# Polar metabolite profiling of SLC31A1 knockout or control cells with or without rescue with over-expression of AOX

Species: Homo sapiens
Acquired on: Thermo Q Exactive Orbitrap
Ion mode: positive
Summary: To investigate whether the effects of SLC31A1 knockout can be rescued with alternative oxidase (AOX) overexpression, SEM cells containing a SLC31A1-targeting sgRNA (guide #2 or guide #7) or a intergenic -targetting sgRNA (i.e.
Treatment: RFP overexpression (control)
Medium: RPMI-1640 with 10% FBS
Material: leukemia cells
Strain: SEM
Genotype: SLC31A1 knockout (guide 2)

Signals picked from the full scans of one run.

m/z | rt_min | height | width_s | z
311.050 | 8.89 | 8.7e4 | 9 | -
377.028 | 8.89 | 8.5e4 | 18 | -
219.061 | 8.89 | 7.3e4 | 13 | -
449.104 | 8.89 | 7.2e4 | 10 | -
286.113 | 8.89 | 6.9e4 | 10 | -
203.055 | 8.89 | 6.8e4 | 12 | -
351.056 | 8.91 | 1.5e5 | 18 | -
124.039 | 8.91 | 1.4e5 | 37 | -
197.056 | 8.91 | 1.4e5 | 34 | -
333.069 | 8.91 | 1.3e5 | 33 | -
370.051 | 8.93 | 3.1e5 | 13 | -
203.103 | 8.93 | 3.0e5 | 6 | -
531.092 | 8.93 | 1.6e5 | 15 | -
321.079 | 8.93 | 1.5e5 | 27 | -
130.042 | 8.93 | 1.3e5 | 18 | -
173.092 | 8.93 | 1.1e5 | 22 | -
211.071 | 8.93 | 1.0e5 | 25 | -
73.789 | 8.93 | 9.0e4 | 10 | -
273.059 | 8.93 | 7.1e4 | 7 | -
375.051 | 8.93 | 6.6e4 | 10 | -
416.067 | 8.96 | 3.7e5 | 30 | -
158.154 | 8.96 | 3.6e5 | 21 | -
339.070 | 8.96 | 3.0e5 | 43 | -
237.006 | 8.96 | 2.3e5 | 19 | -
327.070 | 8.96 | 2.2e5 | 10 | -
429.059 | 8.96 | 1.7e5 | 21 | -
435.018 | 8.96 | 1.3e5 | 16 | -
447.072 | 8.96 | 1.0e5 | 19 | -
381.102 | 8.96 | 7.6e4 | 21 | -
347.058 | 8.98 | 2.8e5 | 35 | -
428.138 | 8.98 | 2.4e5 | 61 | -
181.097 | 8.98 | 2.1e5 | 22 | -
303.069 | 8.98 | 1.4e5 | 38 | -
379.133 | 8.98 | 1.4e5 | 37 | -
184.060 | 8.98 | 1.3e5 | 10 | -
308.097 | 8.98 | 1.2e5 | 41 | -
351.043 | 8.98 | 1.2e5 | 10 | -
242.065 | 8.98 | 1.2e5 | 7 | -
271.043 | 8.98 | 9.0e4 | 24 | -
366.101 | 8.98 | 8.9e4 | 30 | -
